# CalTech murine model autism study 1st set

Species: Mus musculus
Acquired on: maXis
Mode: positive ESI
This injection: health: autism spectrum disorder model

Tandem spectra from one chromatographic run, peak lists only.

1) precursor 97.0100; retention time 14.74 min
No., Product m/z, Int.
1, 86.0086, 572
2, 87.0043, 1000
3, 95.0116, 457

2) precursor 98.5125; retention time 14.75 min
No., Product m/z, Int.
1, 78.0028, 81
2, 82.0817, 25
3, 86.0089, 48
4, 87.0037, 1000
5, 87.0716, 31
6, 88.0060, 223
7, 88.9992, 23
8, 90.0056, 40
9, 96.0099, 993
10, 97.0099, 254

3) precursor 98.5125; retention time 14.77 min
No., Product m/z, Int.
1, 77.9987, 250
2, 85.9446, 29
3, 86.0051, 153
4, 87.0042, 1000
5, 88.0038, 56
6, 89.9446, 19
7, 90.9467, 76
8, 95.0138, 44
9, 95.0314, 28
10, 95.9733, 16
11, 96.0091, 836
12, 97.0086, 350

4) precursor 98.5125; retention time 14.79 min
No., Product m/z, Int.
1, 78.0000, 267
2, 81.0504, 40
3, 86.0087, 105
4, 87.0047, 1000
5, 87.0609, 25
6, 87.1203, 20
7, 88.0040, 83
8, 89.0019, 39
9, 90.0102, 60
10, 90.9482, 41
11, 95.0120, 77
12, 96.0099, 981
13, 96.0322, 28
14, 96.8770, 46
15, 97.0096, 98

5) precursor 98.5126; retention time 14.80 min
No., Product m/z, Int.
1, 77.0028, 18
2, 77.9987, 146
3, 86.0043, 24
4, 87.0048, 1000
5, 90.0116, 70
6, 90.9494, 32
7, 91.8663, 16
8, 95.0120, 88
9, 96.0098, 924
10, 97.0092, 75

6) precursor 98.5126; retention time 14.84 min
No., Product m/z, Int.
1, 76.9993, 15
2, 77.9182, 22
3, 77.9996, 46
4, 86.0084, 40
5, 87.0047, 953
6, 87.0835, 19
7, 87.1235, 19
8, 88.0048, 48
9, 88.9554, 23
10, 88.9687, 12
11, 90.9482, 50
12, 95.0122, 67
13, 96.0105, 1000
14, 97.0105, 45

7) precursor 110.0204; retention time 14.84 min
No., Product m/z, Int.
1, 77.9997, 111
2, 82.9975, 14
3, 86.0076, 142
4, 87.0048, 1000
5, 88.0054, 30
6, 90.9461, 12
7, 95.0128, 50
8, 96.0099, 597
9, 97.0104, 30
10, 98.0150, 111
11, 99.0141, 317
12, 99.9479, 47
13, 100.0147, 12
14, 105.0160, 39
15, 107.0234, 13
16, 108.0183, 27
17, 110.0215, 28

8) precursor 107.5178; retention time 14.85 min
No., Product m/z, Int.
1, 77.0002, 210
2, 86.0062, 386
3, 88.9337, 252
4, 89.0077, 235
5, 93.0206, 630
6, 95.0121, 1000
7, 98.0111, 294
8, 99.9490, 252
9, 101.9948, 177
10, 104.0115, 370

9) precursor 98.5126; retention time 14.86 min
No., Product m/z, Int.
1, 77.9997, 137
2, 84.9594, 19
3, 86.0069, 55
4, 87.0048, 884
5, 87.0548, 16
6, 88.0056, 39
7, 88.0237, 22
8, 90.9475, 42
9, 92.9544, 17
10, 95.0135, 91
11, 95.8823, 17
12, 96.0098, 1000
13, 97.0119, 69

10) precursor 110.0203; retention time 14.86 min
No., Product m/z, Int.
1, 77.0017, 15
2, 77.9993, 136
3, 82.9972, 38
4, 86.0072, 120
5, 87.0046, 1000
6, 90.9481, 18
7, 95.0120, 74
8, 96.0100, 661
9, 97.0060, 22
10, 98.0143, 137
11, 99.0134, 363
12, 99.9489, 59
13, 105.0155, 54
14, 106.0163, 22
15, 107.0182, 26
16, 108.0176, 40
17, 110.0208, 31

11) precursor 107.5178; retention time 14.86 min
No., Product m/z, Int.
1, 76.9990, 107
2, 84.0145, 253
3, 86.0067, 1000
4, 87.0038, 220
5, 93.0214, 953
6, 96.0099, 180
7, 97.9554, 140
8, 98.0137, 413
9, 104.0217, 193
10, 104.0354, 207
11, 105.0306, 140

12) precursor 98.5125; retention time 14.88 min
No., Product m/z, Int.
1, 76.9999, 16
2, 77.9802, 15
3, 77.9994, 98
4, 81.9997, 15
5, 82.9989, 59
6, 86.0061, 77
7, 86.1076, 16
8, 87.0044, 1000
9, 88.9520, 14
10, 90.9477, 29
11, 95.0097, 67
12, 96.0097, 742
13, 97.0091, 23

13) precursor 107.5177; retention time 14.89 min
No., Product m/z, Int.
1, 77.0029, 952
2, 80.0130, 436
3, 84.0152, 177
4, 85.9468, 306
5, 86.0073, 726
6, 87.0019, 403
7, 88.9535, 823
8, 93.0200, 968
9, 95.0086, 339
10, 97.9535, 339
11, 98.0114, 1000

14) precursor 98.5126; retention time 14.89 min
No., Product m/z, Int.
1, 77.0031, 43
2, 77.9990, 193
3, 82.9957, 15
4, 86.0061, 123
5, 87.0048, 1000
6, 88.9550, 22
7, 90.9484, 60
8, 92.0016, 18
9, 95.0111, 104
10, 96.0098, 916
11, 97.0099, 51

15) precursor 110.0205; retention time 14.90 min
No., Product m/z, Int.
1, 77.0022, 13
2, 77.9994, 134
3, 82.9978, 25
4, 86.0074, 75
5, 87.0047, 1000
6, 88.0052, 19
7, 90.0088, 16
8, 90.9496, 37
9, 95.0128, 52
10, 96.0099, 643
11, 97.0103, 44
12, 98.0146, 70
13, 99.0133, 344
14, 99.9483, 50
15, 105.0145, 72
16, 107.0202, 10
17, 108.0178, 28
18, 110.0207, 36

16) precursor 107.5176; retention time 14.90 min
No., Product m/z, Int.
1, 75.0114, 232
2, 77.0014, 697
3, 84.0161, 616
4, 86.0054, 556
5, 87.0107, 545
6, 88.9522, 677
7, 93.0207, 323
8, 95.0136, 1000

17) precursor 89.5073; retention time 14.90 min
No., Product m/z, Int.
1, 77.9998, 56
2, 86.0079, 103
3, 87.0047, 1000

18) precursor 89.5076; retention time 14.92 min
No., Product m/z, Int.
1, 77.9995, 72
2, 82.9972, 13
3, 86.0064, 118
4, 87.0047, 1000

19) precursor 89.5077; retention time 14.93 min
No., Product m/z, Int.
1, 77.9998, 92
2, 82.9965, 19
3, 86.0071, 105
4, 87.0048, 1000
5, 88.0058, 29

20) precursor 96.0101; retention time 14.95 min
No., Product m/z, Int.
1, 77.0022, 18
2, 77.9998, 158
3, 80.9299, 14
4, 81.9368, 16
5, 81.9962, 22
6, 83.0379, 27
7, 84.0102, 18
8, 85.0054, 23
9, 86.0082, 267
10, 86.9736, 20
11, 87.0048, 1000
12, 89.0007, 39
13, 89.9653, 13
14, 90.9475, 61
15, 90.9900, 44
16, 92.0432, 23
17, 93.0103, 27
18, 96.0098, 522

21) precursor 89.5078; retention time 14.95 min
No., Product m/z, Int.
1, 74.9388, 13
2, 77.0019, 14
3, 77.9995, 116
4, 86.0077, 59
5, 87.0049, 1000
6, 88.0060, 28

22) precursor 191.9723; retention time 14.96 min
No., Product m/z, Int.
1, 90.9057, 85
2, 90.9467, 167
3, 113.9630, 70
4, 131.0005, 82
5, 132.9589, 149
6, 135.0440, 51
7, 146.9754, 64
8, 148.9908, 279
9, 149.0144, 107
10, 150.9642, 167
11, 155.9763, 78
12, 162.9682, 102
13, 164.9857, 1000
14, 165.9879, 52
15, 178.9589, 48
16, 186.9361, 85
17, 190.1065, 48
18, 191.9724, 60

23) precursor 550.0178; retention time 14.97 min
No., Product m/z, Int.
1, 115.9596, 99
2, 133.9721, 94
3, 184.9512, 56
4, 525.9976, 88
5, 526.4985, 56
6, 526.9936, 958
7, 527.4962, 180
8, 527.9930, 57
9, 528.4926, 54
10, 536.9885, 54
11, 537.5052, 105
12, 538.0099, 85
13, 538.5032, 1000
14, 539.0039, 138
15, 539.4993, 148
16, 540.0002, 102
17, 540.5024, 54
18, 550.0134, 53

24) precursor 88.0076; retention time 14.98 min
No., Product m/z, Int.
1, 76.9351, 210
2, 77.9992, 1000
3, 79.9415, 194
4, 81.9705, 315
5, 82.9978, 194
6, 86.0083, 686
7, 86.0610, 210

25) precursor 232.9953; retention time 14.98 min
No., Product m/z, Int.
1, 84.9610, 318
2, 116.9655, 284
3, 116.9869, 185
4, 132.9597, 464
5, 142.9551, 161
6, 147.9751, 161
7, 148.9521, 147
8, 148.9918, 237
9, 150.9591, 152
10, 150.9904, 152
11, 164.9853, 185
12, 174.9016, 294
13, 190.9873, 232
14, 192.9122, 185
15, 192.9792, 1000
16, 193.9835, 270
17, 202.9058, 166
18, 209.9858, 284

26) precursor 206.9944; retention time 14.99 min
No., Product m/z, Int.
1, 84.9592, 1000
2, 123.9640, 220
3, 125.9867, 330
4, 132.9589, 411
5, 143.9925, 182
6, 159.9725, 230
7, 162.0041, 196
8, 164.9279, 163
9, 164.9817, 268
10, 172.9783, 254
11, 174.8903, 158
12, 175.9785, 206
13, 176.9839, 560
14, 183.9779, 148
15, 191.9711, 206
16, 192.9849, 191
17, 194.9257, 158
18, 194.9457, 158

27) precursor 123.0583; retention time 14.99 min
No., Product m/z, Int.
1, 78.0339, 45
2, 80.0503, 98
3, 88.9532, 72
4, 90.9485, 281
5, 96.0464, 39
6, 97.9527, 91
7, 99.9491, 1000
8, 100.9495, 116
9, 106.0308, 56
10, 108.9592, 46
11, 109.9435, 69
12, 113.9638, 437
13, 115.9413, 61
14, 115.9647, 41
15, 116.9700, 51
16, 117.9584, 211
17, 120.9661, 35
18, 123.0552, 548

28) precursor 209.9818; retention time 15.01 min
No., Product m/z, Int.
1, 81.0718, 183
2, 84.9601, 1000
3, 98.9754, 147
4, 100.9409, 124
5, 105.0755, 124
6, 125.9869, 537
7, 130.9620, 138
8, 143.9963, 665
9, 150.9714, 142
10, 156.9669, 142
11, 159.9674, 174
12, 170.9903, 170
13, 176.9815, 252
14, 180.9511, 151
15, 181.9356, 128
16, 185.0060, 142
17, 186.9917, 202
18, 189.9735, 133

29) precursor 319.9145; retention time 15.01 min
No., Product m/z, Int.
1, 98.9760, 283
2, 100.9458, 124
3, 180.8873, 383
4, 190.8829, 215
5, 198.8963, 263
6, 227.7989, 131
7, 235.8691, 227
8, 267.8954, 585
9, 269.9003, 143
10, 272.8512, 235
11, 278.8881, 454
12, 281.8218, 203
13, 282.8912, 167
14, 290.9147, 359
15, 291.9188, 135
16, 295.8915, 1000
17, 296.8979, 725
18, 313.9422, 131
